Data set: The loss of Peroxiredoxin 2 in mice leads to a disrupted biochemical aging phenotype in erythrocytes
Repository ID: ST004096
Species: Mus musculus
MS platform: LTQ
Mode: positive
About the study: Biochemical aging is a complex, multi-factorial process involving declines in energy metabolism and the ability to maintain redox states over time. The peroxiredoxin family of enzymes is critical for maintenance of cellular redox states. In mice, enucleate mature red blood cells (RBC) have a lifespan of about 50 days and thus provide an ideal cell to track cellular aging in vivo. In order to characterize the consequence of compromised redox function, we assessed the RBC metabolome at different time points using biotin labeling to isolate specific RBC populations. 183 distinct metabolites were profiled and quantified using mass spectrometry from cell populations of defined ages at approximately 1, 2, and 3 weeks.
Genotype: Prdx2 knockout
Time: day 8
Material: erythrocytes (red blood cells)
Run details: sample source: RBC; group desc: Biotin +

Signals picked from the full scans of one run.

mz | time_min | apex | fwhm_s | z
816.5 | 5.54 | 7.6e4 | 2 | 1
686.6 | 5.54 | 7.2e4 | 2 | 1
756.5 | 5.55 | 5.2e6 | 2 | 1
518.3 | 5.55 | 8.6e5 | 2 | 1
464.1 | 5.55 | 5.3e5 | 2 | 1
828.4 | 5.55 | 4.3e5 | 2 | 1
725.5 | 5.55 | 2.9e5 | 2 | 1
856.5 | 5.55 | 2.6e5 | 2 | 1
469.4 | 5.55 | 1.7e5 | 2 | -
356.2 | 5.55 | 1.1e5 | 3 | 1
810.4 | 5.55 | 7.9e4 | 3 | -
496.4 | 5.56 | 7.0e5 | 2 | 1
736.5 | 5.56 | 1.8e5 | 5 | 1
340.2 | 5.56 | 9.5e4 | 2 | -
878.5 | 5.56 | 8.9e4 | 2 | 1
473.4 | 5.56 | 7.3e4 | 2 | -
447.4 | 5.57 | 2.5e5 | 2 | 1
454.2 | 5.57 | 1.0e5 | 2 | -
442.1 | 5.58 | 2.2e6 | 2 | 1
735.5 | 5.58 | 6.2e5 | 6 | -
807.5 | 5.58 | 1.4e5 | 5 | -
484.0 | 5.58 | 7.4e4 | 2 | -
734.4 | 5.60 | 1.4e6 | 6 | -
806.4 | 5.60 | 2.4e5 | 6 | -
703.4 | 5.61 | 5.7e5 | 5 | 1
731.4 | 5.62 | 8.9e4 | 4 | -
808.4 | 5.62 | 7.4e4 | 6 | 1
723.6 | 5.63 | 8.1e4 | 3 | -
439.2 | 5.64 | 1.1e6 | 2 | 1
898.3 | 5.64 | 5.5e5 | 2 | 1
897.3 | 5.64 | 3.5e5 | 2 | -
891.9 | 5.64 | 1.0e5 | 2 | -
456.2 | 5.64 | 2.2e7 | 2 | 1
461.4 | 5.64 | 2.7e6 | 2 | 1
897.9 | 5.64 | 4.3e5 | 2 | -
497.9 | 5.64 | 4.0e5 | 2 | 1
752.5 | 5.66 | 1.0e5 | 3 | 1
330.1 | 5.67 | 1.3e5 | 2 | 1
419.1 | 5.68 | 1.5e5 | 6 | 1
492.2 | 5.68 | 8.7e4 | 2 | 1
391.1 | 5.68 | 1.3e5 | 7 | 1
394.5 | 5.68 | 8.9e4 | 6 | -
418.5 | 5.68 | 8.0e4 | 5 | -
755.5 | 5.68 | 7.6e4 | 3 | -
754.5 | 5.69 | 1.2e5 | 3 | 1
732.5 | 5.69 | 9.7e4 | 3 | 1
356.2 | 5.69 | 8.6e4 | 4 | 1
832.4 | 5.69 | 8.1e4 | 5 | 1
490.2 | 5.69 | 7.0e4 | 4 | -
781.8 | 5.70 | 2.3e5 | 3 | -
760.5 | 5.70 | 6.8e5 | 6 | 1
470.2 | 5.71 | 5.9e6 | 2 | 1
475.4 | 5.71 | 9.0e5 | 2 | 1
453.2 | 5.71 | 1.5e5 | 2 | 1
482.1 | 5.71 | 1.1e5 | 2 | 1
794.3 | 5.73 | 1.3e5 | 5 | -
548.1 | 5.74 | 2.0e5 | 2 | 1
563.3 | 5.74 | 1.7e5 | 2 | 1
524.4 | 5.74 | 1.4e5 | 2 | 1
839.6 | 5.76 | 1.0e5 | 4 | -
804.5 | 5.77 | 2.8e5 | 6 | 1
718.3 | 5.77 | 7.5e4 | 7 | 1
782.5 | 5.78 | 1.8e6 | 5 | 1
440.1 | 5.78 | 1.2e5 | 2 | -
370.1 | 5.80 | 2.1e5 | 2 | 1
840.5 | 5.80 | 7.4e4 | 4 | 1
484.2 | 5.81 | 4.1e6 | 2 | 1
489.4 | 5.81 | 4.8e5 | 2 | 1
526.0 | 5.81 | 1.2e5 | 2 | 1
467.2 | 5.81 | 1.1e5 | 2 | 1
811.5 | 5.84 | 4.0e5 | 4 | 1
101.2 | 5.84 | 8.1e4 | 47 | -
809.7 | 5.84 | 3.2e5 | 5 | -
370.1 | 5.85 | 6.0e5 | 2 | 1
411.8 | 5.85 | 8.6e4 | 3 | -
369.4 | 5.85 | 7.1e4 | 2 | -
810.5 | 5.86 | 8.0e5 | 5 | -
787.5 | 5.86 | 1.5e5 | 7 | -
786.6 | 5.86 | 8.2e4 | 5 | -
374.0 | 5.86 | 8.8e4 | 2 | -
284.4 | 5.86 | 7.7e4 | 2 | 1
832.5 | 5.87 | 2.8e5 | 4 | 1
768.3 | 5.87 | 2.0e5 | 4 | 1
830.4 | 5.87 | 1.5e5 | 3 | 1
780.5 | 5.88 | 3.3e5 | 8 | 1
808.5 | 5.88 | 3.3e5 | 5 | -
498.2 | 5.90 | 3.0e5 | 3 | 1
450.0 | 5.90 | 2.1e5 | 2 | 1
391.1 | 5.91 | 1.6e6 | 2 | 1
413.3 | 5.91 | 2.2e5 | 2 | 1
407.7 | 5.91 | 1.8e5 | 2 | 1
803.0 | 5.91 | 1.7e5 | 1 | 1
388.1 | 5.93 | 7.3e4 | 2 | 1
758.5 | 5.94 | 2.0e6 | 7 | 1
384.1 | 5.98 | 1.5e5 | 2 | 1
338.4 | 5.99 | 1.1e5 | 2 | 1
800.7 | 5.99 | 9.4e4 | 5 | -
417.3 | 6.00 | 8.2e5 | 4 | 1
454.0 | 6.00 | 7.5e5 | 4 | 1
426.1 | 6.00 | 7.0e4 | 4 | -
807.0 | 6.01 | 9.1e6 | 2 | 1
762.5 | 6.01 | 9.5e5 | 3 | 1
408.8 | 6.01 | 1.9e5 | 4 | -
828.0 | 6.01 | 1.2e5 | 2 | 1
705.4 | 6.01 | 1.0e5 | 3 | 1
748.5 | 6.01 | 8.7e4 | 3 | -
395.1 | 6.01 | 2.7e7 | 3 | 1
811.0 | 6.01 | 8.8e6 | 3 | 1
410.6 | 6.01 | 1.2e6 | 4 | -
409.7 | 6.01 | 4.7e5 | 2 | -
826.4 | 6.01 | 2.9e5 | 2 | -
453.3 | 6.01 | 2.3e5 | 2 | -
796.5 | 6.01 | 8.7e4 | 3 | -
705.6 | 6.01 | 7.5e4 | 3 | 1
805.2 | 6.02 | 3.7e7 | 3 | -
411.5 | 6.02 | 3.4e6 | 3 | 1
802.8 | 6.02 | 7.1e5 | 4 | -
856.3 | 6.02 | 7.6e4 | 3 | 1
806.5 | 6.03 | 7.5e6 | 4 | 1
786.5 | 6.03 | 1.9e6 | 3 | 1
784.5 | 6.03 | 1.2e6 | 3 | 1
495.7 | 6.03 | 1.1e5 | 4 | -
799.9 | 6.03 | 9.9e4 | 2 | -
816.6 | 6.03 | 8.2e4 | 3 | 1
623.1 | 6.03 | 7.8e4 | 2 | -
620.4 | 6.03 | 7.0e4 | 3 | -
621.2 | 6.03 | 7.0e4 | 3 | -
827.6 | 6.03 | 1.0e5 | 3 | -
512.2 | 6.05 | 1.9e5 | 2 | 1
160.9 | 6.08 | 1.0e5 | 7 | -
411.2 | 6.10 | 1.7e5 | 3 | -
200.9 | 6.10 | 1.0e5 | 17 | -
359.3 | 6.11 | 1.5e5 | 15 | -
819.6 | 6.11 | 9.2e4 | 4 | 1
408.5 | 6.11 | 8.3e4 | 3 | -
409.1 | 6.12 | 5.4e5 | 2 | -
206.7 | 6.12 | 2.0e5 | 13 | -
204.7 | 6.13 | 3.3e5 | 13 | -
172.9 | 6.14 | 6.1e5 | 14 | -
398.1 | 6.14 | 1.3e5 | 2 | 1
176.1 | 6.14 | 9.9e4 | 14 | -
174.9 | 6.14 | 3.6e5 | 13 | -
102.2 | 6.16 | 2.7e5 | 20 | -
526.1 | 6.16 | 9.6e4 | 4 | 1
428.1 | 6.16 | 8.9e4 | 2 | 1
302.5 | 6.17 | 8.2e4 | 3 | -
177.0 | 6.18 | 2.3e5 | 14 | -
483.9 | 6.18 | 1.7e5 | 2 | 1
766.4 | 6.18 | 1.4e5 | 4 | 1
148.9 | 6.18 | 4.6e5 | 9 | -
410.4 | 6.18 | 8.1e4 | 9 | -
312.4 | 6.18 | 7.5e4 | 2 | -
180.8 | 6.20 | 8.4e5 | 10 | -
208.7 | 6.20 | 1.5e5 | 13 | -
784.5 | 6.20 | 6.1e5 | 6 | -
204.1 | 6.20 | 1.1e5 | 3 | -
206.0 | 6.21 | 9.0e4 | 8 | -
302.7 | 6.21 | 6.9e4 | 6 | -
186.9 | 6.22 | 1.0e5 | 10 | -
401.4 | 6.22 | 1.4e5 | 4 | 1
666.2 | 6.24 | 6.1e5 | 2 | 1
180.1 | 6.24 | 2.7e5 | 8 | -
422.4 | 6.25 | 1.1e5 | 4 | -
354.2 | 6.26 | 7.5e5 | 16 | 1
423.0 | 6.26 | 5.8e5 | 2 | 1
435.2 | 6.26 | 3.1e5 | 4 | -
857.9 | 6.26 | 1.1e5 | 2 | 1
857.0 | 6.26 | 8.4e4 | 3 | -
833.6 | 6.26 | 8.3e4 | 4 | -
445.3 | 6.26 | 7.6e4 | 3 | 1
439.5 | 6.26 | 6.9e4 | 3 | -
194.8 | 6.26 | 2.3e5 | 10 | -
857.5 | 6.26 | 1.7e5 | 3 | 1
433.9 | 6.26 | 1.1e5 | 3 | -
828.4 | 6.26 | 1.0e5 | 4 | -
441.3 | 6.26 | 9.6e4 | 3 | 1
811.4 | 6.26 | 8.2e4 | 4 | -
155.1 | 6.26 | 7.9e4 | 9 | -
419.0 | 6.27 | 1.7e6 | 3 | 1
853.3 | 6.27 | 4.1e5 | 3 | 1
828.9 | 6.27 | 2.5e5 | 3 | 1
198.9 | 6.27 | 2.2e5 | 19 | -
435.8 | 6.27 | 2.1e5 | 3 | 1
391.0 | 6.27 | 1.8e5 | 14 | 1
434.3 | 6.27 | 1.5e5 | 3 | -
829.4 | 6.28 | 2.2e5 | 4 | 1
834.7 | 6.28 | 8.3e4 | 4 | -
805.2 | 6.28 | 7.7e4 | 6 | -
164.9 | 6.28 | 4.0e5 | 4 | 1
196.9 | 6.28 | 1.9e5 | 16 | -
101.2 | 6.28 | 1.1e5 | 16 | -
207.9 | 6.28 | 7.1e4 | 7 | -
200.1 | 6.30 | 7.3e4 | 12 | -
167.0 | 6.30 | 1.3e5 | 31 | -
410.8 | 6.30 | 9.1e4 | 2 | -
203.0 | 6.31 | 7.6e4 | 23 | -
198.1 | 6.32 | 1.5e5 | 15 | -
336.8 | 6.36 | 1.3e5 | 6 | -
202.0 | 6.36 | 7.5e4 | 13 | -
185.1 | 6.37 | 7.6e4 | 25 | -
